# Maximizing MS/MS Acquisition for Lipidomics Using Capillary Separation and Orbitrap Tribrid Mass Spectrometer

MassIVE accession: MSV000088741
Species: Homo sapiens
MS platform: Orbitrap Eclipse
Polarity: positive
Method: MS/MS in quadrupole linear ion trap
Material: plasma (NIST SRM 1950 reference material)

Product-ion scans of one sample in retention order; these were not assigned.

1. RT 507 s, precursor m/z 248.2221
#Mass	I
56.923	79
68.972	30
83.011	29
88.062	79
136.017	29
174.034	34
203.981	100
221.912	38
222.247	34
230.054	54

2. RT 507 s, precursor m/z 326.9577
#Mass	I
64.891	16
80.929	63
82.920	23
98.961	100
142.933	17
189.010	19
191.054	71
233.039	22
251.028	14
268.899	24

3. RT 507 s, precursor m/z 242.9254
#Mass	I
56.988	15
62.036	15
81.030	21
85.039	14
102.093	100
123.145	40
143.044	34
145.077	16
193.080	16
202.098	32

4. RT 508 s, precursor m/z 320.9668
#Mass	I
80.949	84
82.933	44
99.011	28
123.048	13
135.001	61
140.938	21
144.982	23
184.927	30
193.064	13
203.066	100

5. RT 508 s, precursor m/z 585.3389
#Mass	I
102.010	73
123.100	56
184.126	70
202.064	71
216.115	93
284.212	78
302.174	20
371.201	100
385.253	64
485.328	44

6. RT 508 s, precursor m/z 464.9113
#Mass	I
80.924	57
91.001	20
135.033	100
216.854	49
231.022	21
260.817	18
270.928	54
279.008	18
329.022	38
406.954	19

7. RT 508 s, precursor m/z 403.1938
#Mass	I
80.881	47
99.037	70
149.087	32
221.037	38
222.025	44
225.074	100
226.031	93
240.069	36
296.118	97
300.000	31

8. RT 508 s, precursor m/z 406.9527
#Mass	I
80.888	45
90.936	26
102.063	19
134.992	100
203.034	36
230.921	22
270.936	50
288.909	28
290.991	19
292.907	23

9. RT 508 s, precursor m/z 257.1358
#Mass	I
56.991	20
80.915	100
82.949	35
102.057	26
120.930	12
123.113	22
142.986	11
144.951	11
202.233	15
257.139	47

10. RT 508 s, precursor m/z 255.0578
#Mass	I
57.014	12
69.028	8
80.918	100
82.904	9
97.072	7
98.987	7
123.158	12
134.954	8
138.942	10
159.021	9

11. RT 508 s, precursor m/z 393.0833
#Mass	I
80.885	100
82.977	43
196.879	18
198.906	33
206.897	33
208.901	19
217.008	28
219.020	19
256.983	41
335.058	31

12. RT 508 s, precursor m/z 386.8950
#Mass	I
80.955	72
135.035	100
143.039	21
191.046	21
227.005	20
250.973	21
255.145	17
266.915	17
270.885	33
328.903	31

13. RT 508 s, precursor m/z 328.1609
#Mass	I
81.003	37
102.046	32
123.100	69
143.091	48
145.014	37
202.015	100
216.107	38
221.115	85
228.171	44
239.097	89

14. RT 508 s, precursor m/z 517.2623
#Mass	I
102.131	33
123.035	17
200.212	16
225.088	12
239.067	15
255.095	9
257.100	12
313.146	11
449.300	20
517.266	100

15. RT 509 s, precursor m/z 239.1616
#Mass	I
44.941	49
57.061	29
73.060	34
80.989	18
89.033	35
91.045	68
104.954	30
122.975	29
163.077	18
221.119	100

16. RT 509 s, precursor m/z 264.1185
#Mass	I
57.973	5
80.934	4
102.134	4
144.085	3
202.081	3
203.967	54
205.888	6
220.095	6
221.163	5
221.993	100

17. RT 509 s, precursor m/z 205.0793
#Mass	I
54.968	18
86.078	6
147.079	4
148.002	7
149.975	4
163.949	38
164.892	100
168.086	8
174.056	5
189.026	5

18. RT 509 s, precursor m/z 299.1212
#Mass	I
80.982	15
82.969	6
91.018	7
105.025	18
117.039	10
162.968	12
164.996	18
230.947	6
240.997	8
281.081	100

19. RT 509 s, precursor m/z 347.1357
#Mass	I
81.020	100
82.940	35
90.943	48
102.139	67
142.992	27
224.013	82
230.982	25
246.150	23
247.071	39
288.993	28

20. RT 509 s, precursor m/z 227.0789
#Mass	I
54.981	31
73.016	6
83.054	17
84.991	4
90.989	100

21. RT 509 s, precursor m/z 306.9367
#Mass	I
80.927	40
90.922	90
121.092	42
165.068	35
169.001	24
170.942	91
190.977	64
247.060	24
249.003	100
288.907	38

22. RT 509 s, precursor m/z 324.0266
#Mass	I
81.006	36
84.116	19
101.077	20
119.991	25
123.015	27
145.082	22
163.968	100
182.984	13
202.100	40
324.022	63

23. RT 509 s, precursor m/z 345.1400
#Mass	I
62.006	6
80.992	10
102.068	100
123.111	28
145.067	12
188.948	7
206.092	16
222.086	6
223.067	8
246.137	78

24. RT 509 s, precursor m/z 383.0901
#Mass	I
80.980	19
82.927	6
134.973	15
203.045	100
216.020	8
241.945	19
247.060	6
266.979	10
315.022	7
342.906	7

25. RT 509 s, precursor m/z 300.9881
#Mass	I
81.032	33
86.094	100
96.917	25
102.071	32
105.043	49
123.151	48
124.156	33
202.012	28
216.056	26
283.097	21

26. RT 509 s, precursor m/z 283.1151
#Mass	I
54.905	11
56.931	2
80.973	4
83.027	2
88.067	35
141.994	100
222.971	2
242.891	2

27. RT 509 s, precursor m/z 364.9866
#Mass	I
80.942	100
91.034	69
188.953	85
190.952	78
228.937	34
245.033	98
246.899	35
249.012	100
304.889	74
306.861	69

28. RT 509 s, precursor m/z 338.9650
#Mass	I
80.889	37
82.961	35
91.028	41
104.914	32
134.942	99
144.941	22
158.985	24
172.900	30
203.047	100
270.923	46

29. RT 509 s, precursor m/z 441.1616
#Mass	I
80.910	66
90.923	27
99.021	100
102.080	73
123.115	27
140.123	59
184.120	36
304.996	33
351.995	39
383.026	32

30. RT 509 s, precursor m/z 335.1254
#Mass	I
80.916	100
82.976	45
91.016	22
102.088	12
140.885	12
149.007	15
198.853	19
202.042	14
215.029	11
217.012	18

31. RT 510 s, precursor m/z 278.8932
#Mass	I
57.012	15
60.928	4
80.919	42
83.031	11
90.970	10
105.020	3
142.914	7
149.015	100
218.987	4
220.966	17

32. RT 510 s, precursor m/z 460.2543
#Mass	I
102.051	28
123.104	57
124.102	40
148.929	35
216.091	99
216.984	94
246.161	83
247.182	100
299.028	27
361.192	56

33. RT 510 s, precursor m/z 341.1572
#Mass	I
73.040	28
80.901	19
82.896	14
91.003	100
99.032	72
164.820	17
209.031	13
244.979	14
272.969	20
324.995	22

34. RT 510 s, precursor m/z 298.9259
#Mass	I
80.942	18
83.012	7
91.031	8
104.982	21
117.082	11
163.049	13
165.014	21
230.991	6
240.793	7
281.059	100

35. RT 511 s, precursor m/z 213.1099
#Mass	I
54.902	24
57.039	17
69.002	56
82.973	27
98.965	46
126.054	28
131.103	100
141.017	25
147.086	36
149.018	21

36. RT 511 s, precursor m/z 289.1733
#Mass	I
90.912	15
99.039	2
148.078	100
166.096	66
168.894	3

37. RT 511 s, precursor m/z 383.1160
#Mass	I
80.958	16
126.069	30
134.965	13
189.046	8
203.083	85
215.956	35
241.962	100
246.919	10
259.975	22
314.912	8

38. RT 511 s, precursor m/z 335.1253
#Mass	I
81.065	50
101.107	37
123.047	35
134.996	41
161.976	51
164.013	73
181.998	25
194.883	28
199.989	49
209.894	100

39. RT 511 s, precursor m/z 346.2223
#Mass	I
80.925	22
90.948	14
102.066	40
124.120	12
206.006	15
224.084	100
246.044	17
247.118	28
288.993	19
291.054	13

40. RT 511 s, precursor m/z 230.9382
#Mass	I
80.968	71
83.012	19
105.001	100
133.067	21
162.911	22
171.056	23
184.898	21
189.033	34
203.037	23
213.026	33

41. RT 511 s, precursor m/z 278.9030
#Mass	I
57.022	18
59.044	6
80.885	60
82.961	11
87.017	9
90.982	11
142.928	7
148.947	100
205.038	4
220.887	20

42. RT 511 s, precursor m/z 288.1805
#Mass	I
74.062	31
84.999	11
100.093	8
123.084	5
147.053	100
162.081	12
163.972	9
165.010	79
216.092	6
221.945	5

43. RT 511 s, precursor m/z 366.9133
#Mass	I
80.990	14
85.019	18
90.937	7
105.039	13
135.012	8
226.050	65
230.944	7
243.967	100
248.978	14
270.888	8

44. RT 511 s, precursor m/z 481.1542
#Mass	I
82.894	42
90.923	51
159.042	24
164.870	53
208.861	34
216.903	91
218.974	100
226.989	35
286.977	40
345.014	33

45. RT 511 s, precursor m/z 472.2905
#Mass	I
80.893	11
102.008	50
123.154	46
133.071	11
176.084	18
184.135	14
216.156	100
258.247	94
372.048	24
425.134	10

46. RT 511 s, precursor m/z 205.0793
#Mass	I
80.909	100
90.973	8
123.002	5
147.042	12
148.924	6
162.989	9
164.040	21
165.036	14
166.071	60
189.166	9

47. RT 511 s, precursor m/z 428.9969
#Mass	I
80.958	51
91.005	40
98.955	79
105.051	37
167.006	27
209.068	28
240.995	36
248.874	24
292.861	32
358.954	100

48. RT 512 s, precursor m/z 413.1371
#Mass	I
81.002	100
82.886	66
90.942	69
102.020	23
142.936	88
158.891	39
208.978	31
216.900	45
218.892	69
232.936	23

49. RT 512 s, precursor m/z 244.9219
#Mass	I
64.966	64
80.937	68
83.023	51
99.026	40
102.053	48
126.041	37
144.983	100
184.939	40
203.959	58
227.030	50

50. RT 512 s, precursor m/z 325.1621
#Mass	I
56.960	32
80.954	100
82.915	51
109.122	32
135.057	33
188.971	69
193.173	39
204.959	35
256.883	27
267.207	42

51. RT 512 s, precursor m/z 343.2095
#Mass	I
80.903	9
85.998	12
89.053	7
102.083	6
123.160	20
144.124	27
159.948	7
163.880	9
202.975	100
216.166	10

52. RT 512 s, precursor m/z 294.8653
#Mass	I
73.086	15
81.079	9
90.977	100
102.119	11
123.130	16
143.078	9
158.898	29
202.089	12
225.079	65
227.073	15

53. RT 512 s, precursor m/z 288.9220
#Mass	I
88.016	7
90.915	100
99.005	6
104.903	10
148.025	94
166.061	52
168.924	11
220.929	15
229.033	7
231.020	7

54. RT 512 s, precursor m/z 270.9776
#Mass	I
81.001	19
82.966	14
90.943	8
105.060	48
116.944	11
123.114	9
135.056	100
144.959	12
202.987	12
242.988	12

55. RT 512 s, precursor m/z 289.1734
#Mass	I
80.998	67
102.136	56
123.057	81
143.107	50
145.091	38
148.081	54
149.069	60
167.008	37
168.121	98
202.084	100

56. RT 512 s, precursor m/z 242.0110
#Mass	I
86.008	70
100.979	16
126.084	55
158.026	100
160.012	36
167.913	34
175.966	55
214.024	21
216.026	82
234.001	11

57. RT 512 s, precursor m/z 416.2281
#Mass	I
80.996	7
102.112	5
119.037	5
120.079	5
123.141	40
159.001	9
176.083	6
202.067	50
216.078	100
416.230	65

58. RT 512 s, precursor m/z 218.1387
#Mass	I
54.940	11
80.940	30
85.024	9
100.013	100
100.984	10
102.111	10
110.952	21
112.032	15
155.948	23
173.959	13

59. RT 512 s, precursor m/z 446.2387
#Mass	I
73.060	33
91.060	27
98.938	100
123.105	19
149.057	14
167.022	19
202.085	19
325.894	14
359.016	32
359.927	85

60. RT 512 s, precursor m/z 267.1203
#Mass	I
57.043	15
80.958	100
82.995	59
84.965	11
133.073	12
140.893	15
148.943	17
206.998	12
209.107	12
224.958	22

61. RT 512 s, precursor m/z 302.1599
#Mass	I
57.985	11
61.947	8
81.027	10
99.058	25
102.072	100
123.161	41
145.051	5
162.085	7
176.024	9
202.075	26

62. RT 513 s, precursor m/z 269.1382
#Mass	I
54.986	28
57.042	15
80.952	13
99.049	100
99.976	61
134.010	46
138.163	45
164.018	15
209.873	17
215.815	12

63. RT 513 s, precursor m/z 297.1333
#Mass	I
54.896	51
79.051	25
80.952	52
90.991	65
133.037	46
160.949	33
225.019	42
227.015	100
229.086	28
239.062	28

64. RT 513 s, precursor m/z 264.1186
#Mass	I
80.873	6
100.025	14
102.024	4
141.997	10
143.071	3
204.040	4
206.002	4
222.905	3
224.006	100
224.816	3

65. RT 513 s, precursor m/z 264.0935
#Mass	I
58.080	3
102.086	3
123.070	2
204.024	44
205.977	5
219.920	2
221.083	4
222.005	100
245.985	3
246.991	3

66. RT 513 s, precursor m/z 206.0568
#Mass	I
54.929	22
86.027	7
100.037	34
147.054	6
148.043	8
150.005	6
164.022	41
164.979	100
168.006	10
204.028	9

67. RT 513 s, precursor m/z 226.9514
#Mass	I
55.003	44
73.022	9
83.068	21
84.961	5
91.014	100

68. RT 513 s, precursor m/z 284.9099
#Mass	I
80.877	100
90.975	33
99.062	9
123.140	5
142.086	6
143.089	5
144.161	7
148.881	11
158.924	6
269.033	7

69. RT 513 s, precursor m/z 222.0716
#Mass	I
73.043	12
74.019	7
80.994	4
91.010	11
92.047	8
100.066	4
165.948	4
174.025	3
201.952	4
204.126	100

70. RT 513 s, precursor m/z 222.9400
#Mass	I
72.986	24
74.985	10
91.009	27
93.033	13
96.974	7
121.022	6
148.918	100
177.054	8
205.018	28
208.954	8

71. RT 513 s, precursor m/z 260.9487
#Mass	I
80.925	100
82.890	17
135.046	64
142.996	5
144.976	6
158.950	5
176.917	5
203.027	12
219.051	9
242.991	6

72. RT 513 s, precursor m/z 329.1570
#Mass	I
98.996	98
123.071	23
134.988	100
143.058	16
162.950	22
183.086	22
197.064	24
203.067	98
242.824	16
270.899	52

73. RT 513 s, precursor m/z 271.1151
#Mass	I
80.965	18
82.920	10
88.079	11
105.032	49
130.143	12
135.024	100
142.077	18
144.980	13
203.034	13
242.911	10

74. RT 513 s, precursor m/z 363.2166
#Mass	I
80.912	8
90.964	93
99.052	10
121.070	8
149.012	16
158.936	60
227.164	7
240.109	9
269.159	7
363.214	100

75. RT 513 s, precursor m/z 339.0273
#Mass	I
80.997	40
82.957	34
90.959	41
104.981	32
135.012	100
158.920	23
172.996	24
203.032	91
220.904	25
270.922	39

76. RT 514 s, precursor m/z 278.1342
#Mass	I
57.984	17
80.930	9
123.117	14
162.090	10
171.114	10
202.103	11
204.051	78
206.034	32
216.092	9
221.997	100

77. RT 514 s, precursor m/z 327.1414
#Mass	I
80.894	52
82.962	16
99.022	100
188.984	21
191.045	70
208.971	19
230.977	20
233.001	27
251.030	16
268.975	25

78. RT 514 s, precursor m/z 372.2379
#Mass	I
73.002	16
91.092	15
102.078	14
123.159	37
143.138	29
158.054	27
176.064	100
202.070	20
216.115	42
265.132	15

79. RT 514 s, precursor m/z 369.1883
#Mass	I
91.022	13
104.946	8
149.005	86
167.047	84
232.943	12
281.076	20
298.978	100
300.983	10
327.112	20
369.183	23

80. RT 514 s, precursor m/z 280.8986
#Mass	I
73.006	36
80.871	89
82.929	100
90.965	77
116.991	44
144.907	71
163.055	40
220.991	56
222.985	90
266.994	48

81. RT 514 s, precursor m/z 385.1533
#Mass	I
80.910	62
123.074	32
134.974	100
143.094	26
223.102	24
224.999	26
226.977	46
270.844	25
301.044	28
328.983	39

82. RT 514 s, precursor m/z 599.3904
#Mass	I
102.096	39
123.119	21
166.109	10
184.100	91
202.057	10
216.174	91
298.262	100
302.161	21
385.295	52
499.318	25

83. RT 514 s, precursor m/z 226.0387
#Mass	I
54.946	50
57.001	5
68.974	4
79.037	7
81.062	20
98.996	5
105.010	100
117.023	8
147.034	8
207.029	4

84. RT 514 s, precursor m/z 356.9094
#Mass	I
80.952	57
91.002	100
123.123	45
143.042	68
158.952	33
202.131	31
216.058	56
220.862	88
250.155	36
288.946	24

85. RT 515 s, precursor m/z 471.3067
#Mass	I
102.055	40
123.160	11
164.864	8
184.152	8
202.172	4
302.177	4
324.248	4
331.016	5
371.139	27
471.304	100

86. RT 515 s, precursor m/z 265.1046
#Mass	I
80.872	100
82.961	13
99.027	16
102.052	17
123.156	12
134.986	13
145.003	26
158.908	16
205.045	15
223.053	19

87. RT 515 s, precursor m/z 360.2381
#Mass	I
73.047	7
99.060	15
102.093	100
123.136	37
142.062	20
158.967	28
163.087	8
176.036	21
216.084	53
260.065	20

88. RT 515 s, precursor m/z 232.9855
#Mass	I
56.951	31
59.019	17
82.914	31
96.914	100
105.037	70
153.004	44
159.022	19
174.964	28
176.932	32
215.226	29

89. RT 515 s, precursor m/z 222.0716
#Mass	I
57.003	5
57.996	7
73.015	84
77.014	5
80.966	5
91.036	100
95.036	28
105.066	7
142.969	10
203.037	6

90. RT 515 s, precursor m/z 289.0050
#Mass	I
80.973	16
90.986	100
99.052	7
105.026	11
148.109	67
166.056	49
168.962	11
187.009	6
220.950	15
230.898	6

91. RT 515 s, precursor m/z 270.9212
#Mass	I
80.893	15
82.968	15
104.984	60
116.966	10
135.003	100
142.122	8
144.926	11
202.987	11
220.936	11
242.945	9

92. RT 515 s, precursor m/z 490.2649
#Mass	I
80.927	19
99.024	35
102.079	71
123.145	55
145.095	16
184.112	13
189.041	15
246.089	100
390.186	34
472.119	13

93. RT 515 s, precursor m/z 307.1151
#Mass	I
80.966	28
90.942	57
121.026	53
123.094	23
169.002	30
170.942	85
190.970	62
213.065	31
249.002	100
289.020	26

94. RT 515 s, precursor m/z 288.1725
#Mass	I
74.068	91
80.952	16
85.001	31
99.921	12
123.062	18
147.028	100
156.044	15
162.052	17
164.989	62
270.115	12

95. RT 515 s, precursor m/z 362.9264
#Mass	I
56.970	4
80.989	7
90.933	100
123.137	4
149.011	16
158.879	62
226.902	9
245.037	5
302.917	5
304.998	11

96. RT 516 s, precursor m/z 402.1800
#Mass	I
80.997	34
99.003	100
100.089	38
185.081	25
222.061	29
225.029	50
226.066	56
239.145	37
240.033	40
296.030	52

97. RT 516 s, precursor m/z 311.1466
#Mass	I
72.941	16
80.964	8
91.048	20
135.018	26
174.989	15
221.044	76
225.039	34
231.015	19
239.117	100
242.936	15

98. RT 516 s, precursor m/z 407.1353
#Mass	I
80.924	31
82.985	18
90.937	18
134.964	100
144.964	16
203.001	43
270.829	49
288.936	24
292.977	17
339.008	21

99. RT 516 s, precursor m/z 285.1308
#Mass	I
80.957	100
88.011	7
90.984	29
98.987	8
142.079	9
143.078	7
144.080	9
148.948	11
158.908	6
217.045	7

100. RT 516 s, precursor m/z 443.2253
#Mass	I
91.036	22
102.107	17
123.077	19
133.013	20
149.123	19
167.099	18
221.159	63
238.990	100
248.988	30
355.036	16

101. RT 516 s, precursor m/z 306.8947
#Mass	I
80.986	44
90.864	96
120.991	40
165.073	23
170.979	75
186.995	21
191.031	62
212.987	27
249.035	100
288.944	21

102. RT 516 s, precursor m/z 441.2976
#Mass	I
80.935	11
98.985	38
102.117	23
119.085	3
123.109	8
140.140	9
184.128	9
341.231	8
352.145	12
441.294	100

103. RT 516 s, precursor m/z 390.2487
#Mass	I
80.970	22
99.002	21
102.060	100
123.042	31
202.069	19
210.095	22
246.062	28
248.823	25
290.105	87
355.100	25

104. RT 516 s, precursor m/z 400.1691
#Mass	I
80.943	23
143.182	18
214.896	16
221.149	100
226.012	17
258.816	31
259.207	18
269.048	29
300.266	18
352.165	59

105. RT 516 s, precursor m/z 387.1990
#Mass	I
80.947	64
135.030	100
143.090	54
190.952	40
224.996	50
226.949	73
240.938	42
246.000	47
255.064	46
270.946	41

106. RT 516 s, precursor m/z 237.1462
#Mass	I
80.982	34
90.996	48
95.102	56
109.072	45
141.961	38
161.072	39
179.017	43
191.063	59
219.111	48
220.094	100

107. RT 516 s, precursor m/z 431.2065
#Mass	I
90.912	65
98.972	37
119.045	38
123.134	28
124.080	14
135.035	21
158.941	97
216.088	100
217.158	86
226.971	71

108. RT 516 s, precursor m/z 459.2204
#Mass	I
90.994	23
123.122	27
149.034	60
167.030	50
221.086	46
224.980	100
239.027	75
255.092	23
295.196	19
299.038	73

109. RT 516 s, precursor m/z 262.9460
#Mass	I
80.898	60
82.946	80
134.996	58
162.967	23
164.032	16
165.007	14
203.026	43
204.978	13
221.063	100
244.958	15

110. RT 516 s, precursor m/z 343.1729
#Mass	I
80.994	100
90.967	44
102.094	16
123.095	45
143.052	30
162.998	15
202.089	50
216.070	15
217.096	17
220.084	37

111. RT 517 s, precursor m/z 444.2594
#Mass	I
56.991	6
71.006	11
86.058	3
123.041	3
139.080	13
185.059	27
203.090	100
216.188	3
221.029	3
239.075	3

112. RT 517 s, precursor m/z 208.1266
#Mass	I
54.954	3
58.992	4
66.970	35
69.962	3
80.921	4
145.999	10
148.046	100
164.995	4
166.117	59
166.909	7

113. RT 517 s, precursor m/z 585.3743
#Mass	I
102.121	86
123.129	67
184.167	35
202.121	78
216.096	89
284.268	100
302.223	20
371.231	77
385.360	40
485.227	33

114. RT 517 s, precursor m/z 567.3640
#Mass	I
84.081	16
123.122	9
166.148	15
202.179	25
284.224	35
285.162	8
485.229	100
485.816	11
509.287	5
511.161	6

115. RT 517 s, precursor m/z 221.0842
#Mass	I
73.058	24
75.008	9
90.997	25
93.005	9
96.979	6
105.028	6
149.047	100
177.142	9
205.064	19
208.998	8

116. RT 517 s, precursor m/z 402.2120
#Mass	I
99.072	89
100.030	39
221.126	34
222.050	56
224.995	80
226.008	100
239.136	34
240.132	60
296.079	65
300.034	44

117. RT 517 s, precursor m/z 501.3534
#Mass	I
102.060	100
122.995	32
164.948	16
181.093	17
200.122	46
202.963	31
257.088	33
321.063	17
401.270	58
443.157	17

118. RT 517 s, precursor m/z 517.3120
#Mass	I
102.081	100
123.000	45
200.182	46
221.134	33
225.026	56
239.034	54
254.951	30
257.205	51
302.290	63
449.466	61
